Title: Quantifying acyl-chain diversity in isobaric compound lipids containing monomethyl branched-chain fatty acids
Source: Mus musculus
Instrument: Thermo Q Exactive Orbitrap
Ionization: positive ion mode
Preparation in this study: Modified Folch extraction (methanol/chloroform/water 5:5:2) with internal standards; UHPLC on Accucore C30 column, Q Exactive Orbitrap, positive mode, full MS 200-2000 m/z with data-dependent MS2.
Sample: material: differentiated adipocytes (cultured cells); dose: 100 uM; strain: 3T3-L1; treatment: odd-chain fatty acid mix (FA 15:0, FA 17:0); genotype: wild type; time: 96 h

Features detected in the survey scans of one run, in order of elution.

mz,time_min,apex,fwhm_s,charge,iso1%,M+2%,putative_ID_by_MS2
860.769,24.10,8.2e6,9,1,59,-,
824.680,24.13,2.2e7,9,1,29,-,
1598.352,24.13,3.4e6,9,1,103,64,
797.662,24.14,2.2e7,11,1,57,15,
521.456,24.14,1.2e7,9,1,35,-,C33H62O5 [M+H-H2O]+
876.799,24.14,1.0e7,10,1,64,18,
792.707,24.16,5.2e8,10,1,56,17,
862.784,24.16,2.1e7,10,1,60,16,
848.768,24.16,1.3e7,10,1,51,-,C53H102NO6+
850.783,24.16,6.1e6,9,1,48,16,
835.757,24.16,3.5e6,13,-,-,-,
823.756,24.16,3.2e6,9,-,-,-,
766.691,24.17,2.1e8,8,1,53,15,TG 44:1; C47H88O6 [M+NH4]+
836.768,24.19,9.4e6,9,1,57,15,
771.646,24.19,7.3e6,9,1,56,14,C47H88NaO6+
549.488,24.19,4.1e6,7,1,46,-,
813.637,24.20,3.4e6,11,1,52,-,
519.440,24.20,3.3e6,8,1,36,-,
844.738,24.21,5.2e7,11,1,64,-,TG 50:4; C53H94O6 [M+NH4]+
740.676,24.21,3.1e7,9,1,48,14,
868.738,24.21,8.0e6,8,1,65,-,
849.693,24.29,5.3e6,12,1,58,18,
413.266,24.32,3.3e6,8,1,23,5,
856.738,24.34,1.0e7,8,1,61,-,C54H98NO6+
882.754,24.34,8.4e6,8,1,61,28,C56H100NO6+
478.389,24.36,8.2e6,236,-,-,-,
920.770,24.37,7.2e6,8,1,65,27,
837.693,24.40,2.1e7,9,1,61,18,
860.767,24.40,1.2e7,16,1,58,-,
832.738,24.42,4.2e8,8,1,60,20,
894.754,24.42,2.6e7,8,1,66,-,
902.816,24.42,1.4e7,7,1,57,21,C57H108NO6+
888.800,24.42,9.2e6,7,1,59,-,
561.487,24.42,7.7e6,8,1,41,-,C36H65O4+
916.833,24.42,7.4e6,7,1,80,25,C58H110NO6+
868.738,24.43,9.5e6,7,1,57,-,TG 52:6; C55H94O6 [M+NH4]+
1600.368,24.44,3.3e6,9,1,96,62,
806.723,24.46,8.2e8,9,1,56,17,TG 47:2; C50H92O6 [M+NH4]+
876.801,24.46,2.6e7,9,1,59,22,
535.472,24.46,1.8e7,9,1,34,7,C34H63O4+
862.785,24.46,1.6e7,10,1,59,-,
890.815,24.46,1.4e7,9,1,61,18,
848.769,24.46,9.7e6,11,1,60,-,
547.471,24.46,9.2e6,8,1,34,-,C35H63O4+
811.677,24.47,3.0e7,10,1,55,17,C50H92NaO6+
850.784,24.47,1.2e7,9,1,55,18,
836.767,24.47,8.4e6,11,1,53,-,
521.456,24.47,5.6e6,9,1,34,-,C33H61O4+
780.707,24.49,3.1e8,9,1,54,15,TG 45:1; C48H90O6 [M+NH4]+
785.662,24.50,9.3e6,11,1,52,16,C48H90O6 [M+Na]+
509.456,24.50,3.6e6,9,1,38,-,C32H61O4+
754.691,24.53,4.6e7,8,1,51,15,TG 43:0; C46H88O6 [M+NH4]+
858.754,24.57,2.8e7,11,1,61,-,TG 51:4; C54H96O6 [M+NH4]+
856.739,24.57,3.8e6,7,1,67,-,
922.785,24.64,3.9e6,9,1,64,42,TG 56:7; C59H100O6 [M+NH4]+
870.754,24.66,3.1e7,7,1,62,-,
896.769,24.66,2.2e7,8,1,62,27,
492.404,24.66,4.2e6,15,-,-,-,
436.342,24.66,4.1e6,12,-,-,-,
875.709,24.66,3.4e6,7,1,68,21,
916.832,24.73,2.2e7,4,1,64,24,C58H110NO6+
874.785,24.73,1.7e7,7,1,61,-,
902.816,24.73,1.5e7,5,1,58,-,C57H108NO6+
930.847,24.73,1.1e7,5,1,68,24,
908.769,24.73,1.1e7,6,1,61,24,C58H102NO6+
888.801,24.73,8.0e6,6,1,69,-,
867.682,24.73,3.4e6,7,1,57,-,
846.754,24.74,8.3e8,6,1,59,20,TG 50:3; C53H96O6 [M+NH4]+
851.708,24.74,3.5e7,5,1,58,18,
575.503,24.74,1.6e7,6,1,37,-,
818.723,24.74,8.0e6,3,1,49,-,
792.707,24.74,6.0e6,4,1,53,-,
561.487,24.74,3.7e6,7,1,38,-,
1654.414,24.74,3.2e6,5,1,125,69,
882.754,24.76,8.6e6,8,1,69,-,TG 53:6; C56H96O6 [M+NH4]+
820.804,24.76,4.5e6,8,-,-,-,
890.816,24.77,3.5e7,12,1,67,22,
904.832,24.77,1.7e7,12,1,70,23,
821.806,24.77,4.0e6,8,-,-,-,
1628.397,24.77,3.8e6,9,1,101,72,
820.739,24.79,1.6e9,9,1,57,18,TG 48:2; C51H94O6 [M+NH4]+
825.693,24.79,4.1e7,12,1,51,16,
876.800,24.79,2.3e7,12,1,57,-,
547.472,24.79,1.8e7,9,1,38,-,C35H63O4+
549.487,24.80,3.6e7,8,1,41,8,C35H65O4+
863.789,24.80,7.0e6,12,-,-,-,
535.471,24.80,5.9e6,9,1,41,-,C34H63O4+
521.456,24.82,1.1e7,9,1,32,-,C33H61O4+
841.668,24.83,3.7e6,13,1,59,-,
794.723,24.84,6.8e8,9,1,55,16,
799.678,24.84,1.5e7,10,1,52,-,
850.781,24.84,1.4e7,13,1,49,-,
878.815,24.84,1.2e7,11,1,54,20,
523.472,24.84,8.9e6,8,1,41,9,
1602.382,24.84,3.2e6,9,1,121,78,
864.800,24.86,2.3e7,10,1,57,16,
768.707,24.90,1.2e8,7,1,53,15,
872.769,24.90,4.3e7,14,1,65,-,
870.753,24.90,6.6e6,7,1,56,-,
838.783,24.90,5.5e6,7,1,49,16,
